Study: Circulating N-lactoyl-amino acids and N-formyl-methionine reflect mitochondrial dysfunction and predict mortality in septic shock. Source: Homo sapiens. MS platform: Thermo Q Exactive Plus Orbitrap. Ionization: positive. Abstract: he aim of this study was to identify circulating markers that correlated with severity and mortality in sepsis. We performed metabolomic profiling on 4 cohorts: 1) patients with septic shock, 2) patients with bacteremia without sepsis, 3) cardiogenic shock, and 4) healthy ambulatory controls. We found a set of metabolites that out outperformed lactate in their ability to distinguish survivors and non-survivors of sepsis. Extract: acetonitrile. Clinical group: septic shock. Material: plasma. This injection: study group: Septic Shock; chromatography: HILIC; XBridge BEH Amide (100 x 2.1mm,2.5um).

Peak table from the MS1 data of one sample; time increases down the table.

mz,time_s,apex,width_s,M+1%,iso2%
166.072,233,3.7e5,10,-,-
646.415,233,3.4e5,9,39,-
834.318,233,2.7e5,8,46,-
258.054,233,1.8e5,6,-,-
399.325,233,1.4e5,7,-,-
629.388,233,1.3e5,6,-,-
808.903,233,1.1e5,7,-,-
381.315,233,1.1e5,7,-,-
611.378,233,9.3e4,6,-,-
355.113,233,7.2e4,5,-,-
344.025,233,5.4e4,5,-,-
288.119,233,5.1e4,5,-,-
680.223,233,4.9e4,7,-,-
159.065,233,4.6e4,9,-,-
841.277,234,3.6e5,10,50,15
430.316,234,3.5e5,7,-,-
148.097,234,3.1e5,6,-,-
568.347,234,1.5e5,6,-,-
651.371,234,1.5e5,9,36,-
644.398,234,1.1e5,8,-,-
89.035,234,7.6e4,16,-,-
260.070,234,7.4e4,6,-,-
726.235,234,7.4e4,7,-,-
190.053,234,6.7e4,7,-,-
496.325,234,6.2e4,5,-,-
720.215,235,2.7e5,9,34,-
319.129,235,2.3e5,7,-,-
191.048,235,1.3e5,5,-,-
363.237,235,1.2e5,7,-,-
400.115,235,8.7e4,6,-,-
376.269,235,8.5e4,9,-,-
186.112,235,6.1e4,14,-,-
170.081,236,4.4e5,7,9,-
203.081,236,1.8e5,7,-,-
157.076,236,1.8e5,13,-,-
153.055,236,1.3e5,6,-,-
282.156,236,1.2e5,9,-,-
175.086,236,1.1e5,13,-,-
155.045,236,1.1e5,6,-,-
431.181,236,8.2e4,6,-,-
